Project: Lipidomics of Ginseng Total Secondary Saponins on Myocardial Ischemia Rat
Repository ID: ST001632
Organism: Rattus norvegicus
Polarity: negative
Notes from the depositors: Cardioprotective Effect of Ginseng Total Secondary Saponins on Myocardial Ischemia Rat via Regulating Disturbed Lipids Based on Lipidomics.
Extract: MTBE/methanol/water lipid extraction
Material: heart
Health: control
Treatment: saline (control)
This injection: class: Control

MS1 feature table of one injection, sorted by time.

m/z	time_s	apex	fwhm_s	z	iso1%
830.204	763	3.4e3	4	-	-
830.130	763	3.4e3	6	-	-
831.449	763	3.2e3	5	-	-
852.576	764	8.9e3	6	-	-
830.267	764	3.8e3	4	2	157
831.833	764	3.3e3	5	-	-
848.564	765	9.6e3	7	-	-
792.575	766	1.3e4	6	1	40
789.612	767	1.3e4	6	1	41
858.586	767	7.2e3	8	-	-
908.602	767	6.1e3	5	-	-
716.835	767	4.4e3	12	-	-
716.256	767	4.3e3	7	2	88
766.907	767	4.1e3	5	2	84
716.211	767	2.7e3	6	-	-
766.776	768	5.1e3	6	-	-
766.790	768	4.1e3	7	-	-
766.799	768	4.0e3	6	-	-
766.259	768	3.4e3	6	2	152
766.941	768	3.3e3	6	2	117
766.168	768	3.2e3	12	-	-
766.272	768	3.0e3	5	-	-
716.192	768	2.4e3	8	-	-
764.580	769	9.4e3	9	1	61
716.797	769	4.3e3	7	3	70
716.855	769	3.9e3	12	2	73
766.064	769	3.3e3	4	3	200
716.870	769	2.9e3	5	-	-
716.742	770	5.6e3	8	-	-
716.762	770	4.8e3	10	3	79
716.974	770	4.4e3	8	-	-
716.079	770	4.4e3	6	-	-
717.372	770	4.4e3	7	-	-
716.189	770	4.3e3	7	2	126
716.273	770	4.2e3	7	2	101
766.323	770	4.2e3	8	3	214
716.766	770	4.1e3	5	3	94
716.939	770	3.7e3	6	3	83
716.885	770	3.4e3	8	2	97
716.820	770	3.3e3	5	2	84
716.217	770	2.8e3	4	-	-
716.954	770	2.6e3	7	-	-
716.203	770	2.6e3	4	-	-
717.234	770	2.3e3	4	-	-
716.775	771	5.4e3	7	2	57
766.768	771	3.5e3	5	-	-
716.841	771	3.4e3	6	2	105
716.062	771	2.7e3	4	-	-
716.290	772	4.6e3	7	-	-
716.280	772	4.5e3	6	2	95
776.559	773	8.0e3	4	-	-
742.307	773	5.3e3	5	3	118
742.868	773	3.5e3	4	-	-
717.222	773	3.4e3	6	3	180
815.627	774	1.5e4	6	-	-
740.491	774	1.3e4	9	-	-
793.538	774	3.2e3	14	-	-
742.766	774	3.0e3	5	-	-
832.295	777	6.3e3	6	3	218
832.897	777	4.5e3	5	-	-
832.848	777	4.1e3	4	-	-
832.275	777	2.9e3	4	2	158
832.321	778	3.8e3	6	2	141
988.693	778	1.3e4	7	1	82
822.576	778	1.2e4	6	1	41
916.567	778	1.0e4	6	-	-
743.606	778	9.1e3	5	-	-
832.408	779	5.0e3	11	3	123
766.519	779	4.4e3	5	-	-
832.158	779	4.0e3	7	3	230
427.829	780	9.9e3	4	-	-
806.568	780	9.3e3	8	1	51
728.558	780	7.4e3	5	-	-
1186.790	780	4.8e3	6	-	-
401.819	780	2.8e3	5	-	-
414.821	781	1.3e4	4	-	-
898.633	781	1.2e4	5	-	-
866.590	781	8.8e3	6	-	-
816.573	782	1.3e4	8	-	-
600.512	782	6.8e3	7	-	-
769.620	782	2.9e3	8	-	-
802.558	784	1.5e4	8	1	55
828.515	784	1.3e4	6	-	-
910.653	784	1.2e4	7	-	-
831.662	784	1.0e4	5	-	-
859.653	784	9.3e3	5	-	-
653.546	784	5.7e3	5	-	-
794.610	784	2.9e3	12	-	-
820.605	785	1.4e4	6	1	58
805.644	785	1.3e4	5	-	-
808.584	785	1.2e4	6	-	-
880.528	785	1.2e4	7	-	-
626.528	785	1.2e4	5	1	63
857.675	785	8.9e3	7	1	54
828.575	785	5.3e3	13	-	-
914.609	786	1.0e4	6	-	-
849.668	786	5.9e3	5	-	-
896.635	786	3.5e3	5	-	-
1185.807	786	2.6e3	8	-	-
872.636	787	1.1e4	6	-	-
868.606	787	7.3e3	11	-	-
757.542	787	5.9e3	4	-	-
408.821	788	1.4e4	5	-	-
737.556	788	9.3e3	7	-	-
880.606	788	6.3e3	8	-	-
778.558	788	5.1e3	9	-	-
1188.708	788	4.6e3	19	-	-
716.472	788	3.9e3	6	-	-
843.629	788	3.6e3	5	-	-
953.618	789	1.0e4	5	-	-
835.530	789	5.4e3	10	-	-
898.577	789	5.1e3	16	-	-
849.577	789	3.4e3	5	-	-
421.829	790	1.4e4	5	2	44
869.674	790	1.1e4	5	1	50
578.551	790	1.1e4	3	-	-
706.525	790	8.0e3	12	-	-
833.630	790	7.5e3	5	-	-
682.506	790	6.4e3	7	-	-
864.573	790	5.3e3	11	-	-
858.523	790	4.5e3	14	-	-
740.523	790	4.3e3	21	-	-
979.634	791	8.8e3	4	-	-
809.588	791	6.7e3	11	-	-
714.507	791	6.0e3	7	-	-
927.621	791	5.7e3	8	-	-
762.507	791	5.7e3	7	-	-
715.550	791	5.5e3	8	1	50
1187.678	791	4.9e3	10	-	-
783.636	791	3.8e3	5	-	-
829.579	791	3.7e3	6	-	-
850.559	791	2.8e3	6	-	-
885.463	791	2.4e3	5	-	-
870.547	791	2.1e3	6	-	-
885.548	792	6.0e3	7	-	-
834.599	792	4.8e3	7	-	-
764.523	792	3.9e3	4	-	-
676.587	793	1.4e4	6	1	62
629.491	793	1.3e4	8	1	39
914.632	793	7.7e3	7	1	84
640.544	793	6.0e3	8	1	63
716.490	793	3.0e3	4	-	-
873.669	794	1.4e4	7	1	41
1084.713	794	1.3e4	6	1	62
495.354	794	9.2e3	5	-	-
902.609	794	9.0e3	5	-	-
634.577	794	8.7e3	5	-	-
604.567	794	8.4e3	5	-	-
784.586	794	6.9e3	5	-	-
936.668	795	1.3e4	6	-	-
928.625	795	1.2e4	7	-	-
656.510	795	4.5e3	8	-	-
815.504	795	4.2e3	10	-	-
922.578	795	4.1e3	21	-	-
852.497	795	3.9e3	7	-	-
683.497	795	2.4e3	9	-	-
730.575	796	1.4e4	5	-	-
970.719	796	8.4e3	6	-	-
857.582	796	5.6e3	9	-	-
857.562	796	4.1e3	9	-	-
890.623	796	3.9e3	12	-	-
832.487	796	3.0e3	8	-	-
844.648	797	9.4e3	6	1	76
797.654	797	9.1e3	7	-	-
894.622	797	7.2e3	10	-	-
858.644	797	6.5e3	7	-	-
738.506	797	4.9e3	14	-	-
992.587	797	3.5e3	7	-	-
858.532	797	2.7e3	5	-	-
857.892	797	2.4e3	8	-	-
874.663	798	1.4e4	7	1	62
415.834	798	1.3e4	7	2	32
428.842	798	1.2e4	6	-	-
870.668	798	1.1e4	6	1	54
449.823	798	8.3e3	6	-	-
995.654	798	6.2e3	4	-	-
462.831	798	4.8e3	7	-	-
831.441	798	3.9e3	4	3	118
858.841	798	3.4e3	5	-	-
883.689	799	1.3e4	8	1	73
889.616	799	1.1e4	7	-	-
708.546	799	1.1e4	8	-	-
982.689	799	6.4e3	5	-	-
691.550	799	5.5e3	9	1	45
870.621	800	1.0e4	9	1	77
1035.622	800	7.1e3	5	-	-
857.513	800	2.4e3	8	-	-
706.559	802	1.4e4	5	1	45
861.670	802	1.4e4	6	-	-
670.600	802	3.2e3	5	-	-
680.574	803	1.3e4	7	-	-
828.656	803	1.1e4	5	1	52
743.607	803	8.4e3	6	-	-
769.622	803	7.9e3	6	-	-
849.640	803	5.7e3	3	-	-
840.573	803	4.4e3	5	-	-
803.628	803	3.5e3	12	-	-
729.614	804	1.4e4	6	1	59
707.593	804	1.4e4	6	1	46
758.591	804	7.9e3	5	-	-
1036.752	804	7.8e3	4	-	-
854.672	804	7.2e3	8	-	-
736.561	804	5.2e3	10	-	-
866.589	804	4.6e3	7	-	-
1030.741	804	4.6e3	4	-	-
792.556	804	2.9e3	15	-	-
768.545	804	2.5e3	7	-	-
694.598	805	1.4e4	6	1	39
732.575	805	1.4e4	5	1	40
824.617	805	1.2e4	6	1	48
1072.713	805	1.1e4	6	-	-
860.697	805	5.9e3	5	-	-
656.555	805	5.9e3	6	-	-
838.593	805	5.8e3	47	-	-
648.593	805	4.9e3	7	-	-
856.597	805	3.2e3	9	-	-
828.576	805	2.7e3	10	-	-
834.526	805	2.7e3	17	-	-
833.677	806	9.6e3	5	1	50
761.573	806	4.9e3	5	-	-
697.542	806	3.5e3	4	-	-
874.649	806	3.1e3	6	-	-
803.562	806	2.7e3	4	-	-
878.589	806	1.7e3	5	-	-
640.588	807	8.7e3	5	-	-
1024.738	807	6.6e3	8	1	98
858.659	807	5.5e3	5	-	-
885.465	807	2.6e3	17	-	-
966.661	807	2.2e3	4	-	-
735.558	808	1.4e4	9	-	-
877.700	808	1.2e4	5	1	40
903.633	808	9.5e3	7	1	51
900.667	808	7.6e3	4	1	58
930.656	808	6.2e3	5	-	-
1050.753	808	4.5e3	8	1	76
875.596	808	3.9e3	12	-	-
811.624	808	3.5e3	8	-	-
1191.772	808	3.4e3	14	-	-
734.561	808	3.1e3	4	-	-
858.524	808	2.6e3	11	-	-
835.529	808	2.1e3	14	-	-
723.559	808	1.9e3	5	-	-
763.516	808	1.9e3	8	-	-
845.418	808	1.9e3	6	3	234
845.958	808	1.9e3	5	-	-
939.677	809	9.8e3	6	1	51
785.654	809	9.8e3	6	1	50
1049.637	809	9.6e3	8	1	56
422.842	809	9.4e3	6	2	39
884.684	809	7.6e3	5	1	39
710.630	809	7.4e3	7	1	70
456.831	809	6.0e3	4	-	-
1031.731	809	3.9e3	5	-	-
846.733	809	3.8e3	6	-	-
846.780	809	2.3e3	4	-	-
846.706	809	2.2e3	6	1	56
951.678	809	1.8e3	8	-	-
606.583	810	1.2e4	6	1	40
874.632	810	1.1e4	5	1	55
684.614	810	1.0e4	7	1	30
997.623	810	1.0e4	7	1	58
858.622	810	9.4e3	9	-	-
971.620	810	3.8e3	8	-	-
898.580	810	3.5e3	20	-	-
846.768	810	3.2e3	5	-	-
717.477	810	2.4e3	14	-	-
914.640	810	2.3e3	7	-	-
678.570	810	2.0e3	5	-	-
846.571	810	1.5e3	9	-	-
836.616	811	7.4e3	6	1	60
667.550	811	5.3e3	7	-	-
691.596	811	5.1e3	11	-	-
904.604	811	2.4e3	6	-	-
846.480	811	1.3e3	5	-	-
842.672	812	7.4e3	5	1	54
636.593	812	7.1e3	6	-	-
669.546	812	5.6e3	5	-	-
642.559	812	4.5e3	7	-	-
720.575	812	4.5e3	5	-	-
965.685	812	3.4e3	7	-	-
750.570	812	1.9e3	6	-	-
668.574	813	1.5e4	6	-	-
669.578	813	1.1e4	7	-	-
704.598	813	8.0e3	6	1	37
684.546	813	5.7e3	6	-	-
854.576	813	5.3e3	19	-	-
722.629	813	3.8e3	5	-	-
786.601	813	3.6e3	7	-	-
1019.713	813	2.8e3	6	-	-
746.646	813	2.1e3	5	-	-
746.591	814	1.5e4	5	1	39
972.735	814	1.3e4	6	1	58
888.669	814	1.2e4	8	1	62
662.608	814	1.0e4	6	1	47
862.653	814	8.1e3	6	1	81
757.622	814	8.0e3	4	-	-
1044.758	814	5.4e3	3	-	-
812.617	814	5.0e3	5	-	-
1009.714	814	3.4e3	5	-	-
747.624	814	2.3e3	9	-	-
741.496	815	1.4e4	19	1	20
1190.770	815	1.0e4	14	-	-
737.573	815	8.7e3	7	1	43
938.684	815	8.7e3	7	1	61
509.872	815	2.5e3	3	-	-
940.644	815	2.4e3	15	-	-
778.561	815	2.2e3	7	-	-
853.497	815	1.3e3	8	-	-
1026.754	816	9.3e3	16	-	-
1000.737	816	9.0e3	8	1	66
872.682	817	1.5e4	6	1	39
876.646	817	4.4e3	9	-	-
1131.640	817	4.0e3	5	-	-
982.673	817	3.7e3	8	-	-
847.694	817	3.5e3	5	-	-
890.677	817	2.1e3	6	-	-
860.151	817	1.6e3	9	3	113
1063.654	818	1.2e4	9	1	61
1011.640	818	1.2e4	9	-	-
949.671	818	9.4e3	81	1	52
898.701	818	9.1e3	7	1	53
1079.628	818	5.4e3	9	-	-
944.673	818	4.8e3	12	1	91
762.515	818	4.0e3	8	-	-
859.147	818	1.8e3	4	3	243
799.669	820	1.3e4	8	1	50
917.649	820	1.2e4	7	1	62
463.839	820	1.0e4	7	2	43
860.732	820	7.9e3	6	1	24
677.496	820	7.7e3	25	1	26
953.694	820	6.0e3	7	1	43
666.573	820	4.9e3	5	-	-
985.637	820	4.5e3	8	-	-
1076.770	820	4.4e3	8	1	72
860.803	820	4.0e3	6	-	-
718.529	820	3.4e3	17	-	-
860.812	820	3.4e3	7	-	-
859.419	820	3.0e3	8	2	98
860.892	820	3.0e3	8	-	-
860.874	820	3.0e3	4	-	-
860.847	820	2.9e3	5	-	-
940.700	820	2.8e3	6	-	-
859.429	820	2.8e3	7	2	99
859.963	820	2.6e3	6	-	-
859.948	820	2.5e3	8	2	78
859.374	820	2.4e3	4	2	139
859.384	820	2.4e3	7	2	133
859.276	820	2.4e3	5	1	71
860.525	820	2.2e3	7	3	122
860.024	820	2.0e3	6	3	78
861.001	820	1.9e3	4	-	-
859.259	820	1.8e3	6	-	-
860.406	820	1.8e3	4	2	114
861.045	820	1.6e3	5	-	-
692.504	820	1.5e3	9	-	-
693.569	820	1.5e3	9	-	-
861.220	820	1.3e3	6	-	-
698.630	821	3.8e3	9	-	-
859.910	821	3.6e3	6	1	62
859.331	821	2.8e3	6	2	169
860.955	821	2.7e3	6	-	-
859.985	821	2.6e3	6	2	69
859.173	821	2.4e3	6	3	200
859.349	821	2.3e3	4	1	66
859.365	821	2.3e3	5	-	-
829.579	821	2.0e3	21	-	-
693.546	821	2.0e3	6	-	-
859.288	821	1.9e3	10	-	-
860.484	821	1.8e3	5	3	186
860.938	821	1.8e3	5	-	-
860.306	821	1.6e3	9	-	-
861.063	821	1.3e3	4	-	-
858.976	821	1.2e3	4	3	163
692.588	822	8.6e3	9	1	63
1012.642	822	6.3e3	9	-	-
918.620	822	4.4e3	6	-	-
966.690	822	4.3e3	10	-	-
719.619	822	3.0e3	7	-	-
859.410	822	3.0e3	4	2	99
859.393	822	2.5e3	5	2	126
860.086	822	2.0e3	10	-	-
656.575	823	9.8e3	11	1	39
696.614	823	9.5e3	6	-	-
927.651	823	4.0e3	7	1	46
674.589	823	2.2e3	6	-	-
760.663	823	1.8e3	7	-	-
718.634	824	1.4e4	7	1	42
1052.769	824	1.2e4	10	1	87
1032.758	824	1.1e4	7	1	85
1007.732	824	9.2e3	5	1	50
700.605	824	4.8e3	7	-	-
667.594	824	4.7e3	5	-	-
868.605	824	4.6e3	10	1	47
876.664	824	3.4e3	5	-	-
693.555	824	2.0e3	5	-	-
684.588	825	7.7e3	9	-	-
736.645	825	6.3e3	11	1	61
1029.249	825	5.0e3	4	-	-
924.675	825	3.9e3	6	-	-
940.797	825	2.9e3	8	-	-
